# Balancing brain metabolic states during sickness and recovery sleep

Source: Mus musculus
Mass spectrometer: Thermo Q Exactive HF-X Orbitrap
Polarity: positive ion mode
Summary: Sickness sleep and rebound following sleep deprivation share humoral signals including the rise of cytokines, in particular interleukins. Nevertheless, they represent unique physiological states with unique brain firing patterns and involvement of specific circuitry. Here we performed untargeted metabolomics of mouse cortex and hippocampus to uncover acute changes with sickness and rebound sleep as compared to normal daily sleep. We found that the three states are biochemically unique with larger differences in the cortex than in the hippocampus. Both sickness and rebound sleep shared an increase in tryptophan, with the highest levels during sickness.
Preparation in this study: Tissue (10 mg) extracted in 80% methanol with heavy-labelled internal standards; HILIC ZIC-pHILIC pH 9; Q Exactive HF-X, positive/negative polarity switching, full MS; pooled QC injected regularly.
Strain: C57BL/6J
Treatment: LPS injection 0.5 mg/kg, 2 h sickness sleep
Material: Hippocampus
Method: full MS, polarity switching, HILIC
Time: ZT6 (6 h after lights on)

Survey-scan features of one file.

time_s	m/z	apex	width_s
48	115.050	2.9e5	8
53	154.990	6.3e5	7
53	73.076	3.8e5	48
54	239.139	4.7e6	13
54	132.102	1.5e6	5
59	194.084	4.7e6	11
61	132.102	1.4e6	8
61	212.089	3.2e5	66
65	239.139	4.5e6	14
68	154.990	1.2e6	7
68	156.991	3.9e5	5
71	194.084	4.8e6	11
72	578.360	2.9e5	6
74	194.085	4.9e6	9
74	385.273	3.4e6	8
74	475.297	1.7e6	8
74	884.543	1.1e6	8
74	492.323	7.5e5	9
74	577.518	7.0e5	10
74	263.008	3.5e5	8
74	419.234	3.4e5	8
74	384.581	3.2e5	6
75	836.543	6.3e6	9
75	515.289	2.6e6	8
75	627.534	1.8e6	10
75	551.334	1.8e6	9
75	599.503	9.5e5	10
75	352.297	8.7e5	9
75	625.518	8.6e5	11
75	788.543	8.5e5	10
75	790.558	6.7e5	7
75	880.511	6.1e5	8
75	834.527	5.8e5	7
75	812.543	5.7e5	8
75	82.989	5.5e5	9
75	651.534	4.1e5	11
75	290.189	4.0e5	8
75	532.316	3.8e5	9
75	902.575	3.3e5	7
75	343.199	3.1e5	8
75	412.251	3.1e5	9
76	469.328	1.8e6	10
76	434.780	5.8e5	16
76	904.590	5.3e5	9
76	568.360	3.1e5	8
76	762.527	3.0e5	8
78	339.289	1.4e6	28
78	504.308	7.8e5	9
78	322.274	5.5e5	7
78	449.148	4.4e5	8
78	346.274	4.2e5	7
78	554.307	3.5e5	7
78	511.303	3.4e5	9
78	329.247	3.1e5	7
78	649.347	3.0e5	8
79	548.334	1.5e6	9
79	319.226	8.5e5	9
79	520.303	6.6e5	8
79	546.318	5.0e5	8
79	560.334	4.0e5	7
79	305.247	3.2e5	4
79	466.175	2.9e5	6
80	79.384	3.2e6	3
80	107.049	1.7e6	4
80	295.190	1.1e6	6
80	532.339	1.0e6	8
80	562.350	8.3e5	8
80	246.152	7.4e5	7
80	303.232	7.4e5	9
80	530.324	6.4e5	7
80	271.226	6.1e5	9
80	301.216	4.5e5	8
80	316.284	3.9e5	6
80	544.339	3.5e5	6
80	546.355	3.3e5	7
80	604.360	2.8e5	7
81	792.553	5.3e6	7
81	748.527	4.9e6	7
81	774.542	2.8e6	8
81	776.559	2.7e6	7
81	766.538	2.5e6	7
81	293.191	1.5e6	11
81	297.242	8.3e5	12
81	416.227	3.5e5	4
81	315.195	3.4e5	4
82	764.522	5.4e6	7
82	768.553	4.5e6	7
82	750.544	2.9e6	7
82	790.537	1.8e6	8
82	728.558	1.6e6	7
82	740.522	1.5e6	8
82	79.607	1.3e6	7
82	752.559	1.3e6	7
82	638.336	1.2e6	7
82	724.527	1.2e6	7
82	744.554	1.0e6	7
82	680.480	1.0e6	7
82	286.201	9.6e5	6
82	79.607	8.7e5	7
82	417.158	8.2e5	4
82	718.537	7.1e5	6
82	370.258	4.9e5	3
82	340.292	3.7e5	11
82	335.221	3.4e5	4
83	79.495	6.3e6	7
83	107.049	5.7e6	9
83	637.305	5.2e6	8
83	363.191	4.7e6	9
83	654.331	4.4e6	8
83	178.615	4.1e6	8
83	79.496	4.0e6	7
83	712.452	3.6e6	9
83	178.617	3.5e6	8
83	663.453	2.9e6	9
83	141.066	2.5e6	7
83	621.310	1.9e6	7
83	178.866	1.9e6	8
83	178.868	1.6e6	9
83	371.101	1.5e6	9
83	163.112	1.2e6	6
83	715.501	1.1e6	6
83	657.374	1.1e6	9
83	746.458	1.0e6	9
83	205.122	1.0e6	19
83	800.504	8.7e5	9
83	601.311	7.6e5	7
83	702.542	6.9e5	9
83	118.296	6.8e5	8
83	118.297	6.1e5	6
83	674.401	4.3e5	4
84	259.169	3.7e6	9
84	531.273	3.2e6	7
84	455.181	2.2e6	8
84	391.284	2.2e6	14
84	548.300	1.6e6	9
84	597.556	1.1e6	12
84	223.064	9.8e5	20
85	490.401	3.8e6	10
85	834.600	3.5e6	12
85	742.636	2.3e6	9
85	140.011	1.2e6	13
85	714.606	1.1e6	14
85	219.174	1.1e6	8
85	420.253	1.0e6	11
85	384.771	9.9e5	17
85	209.153	9.9e5	21
85	719.423	9.4e5	11
85	641.378	9.4e5	8
85	112.829	7.1e5	18
85	219.170	6.8e5	10
85	610.183	5.7e5	9
86	120.089	5.1e6	4
86	832.584	3.8e6	11
86	118.065	3.3e6	21
86	468.344	2.0e6	12
86	444.441	1.2e6	12
86	854.568	9.8e5	11
86	741.639	8.1e5	7
86	287.304	7.9e5	4
86	340.357	7.9e5	18
86	121.065	6.3e5	26
86	272.185	5.5e5	8
88	98.984	5.6e6	17
88	119.083	3.0e6	14
88	204.105	2.1e6	12
88	570.282	2.0e6	11
88	284.321	1.9e6	11
88	84.508	1.9e6	13
88	92.057	1.3e6	11
88	399.250	1.2e6	12
88	746.605	1.2e6	13
88	221.117	9.1e5	7
88	403.341	8.3e5	20
88	554.381	7.7e5	6
88	84.619	7.6e5	11
88	382.300	6.8e5	20
88	84.620	6.0e5	8
89	355.284	6.0e6	17
89	284.280	2.3e6	9
89	253.252	1.6e6	10
89	117.070	1.6e6	17
89	84.509	1.2e6	12
89	379.284	1.2e6	11
89	115.054	1.1e6	17
89	133.101	9.9e5	21
89	415.341	9.0e5	10
89	440.409	8.6e5	9
89	173.096	8.4e5	16
89	93.070	7.8e5	18
89	72.044	7.7e5	11
89	190.144	7.7e5	19
89	112.828	7.6e5	19
90	312.326	5.6e6	19
90	284.281	5.3e6	10
90	735.572	4.0e6	12
90	284.310	3.8e6	7
90	133.065	3.3e6	14
90	381.201	2.6e6	14
90	109.101	2.5e6	27
90	390.321	2.4e6	13
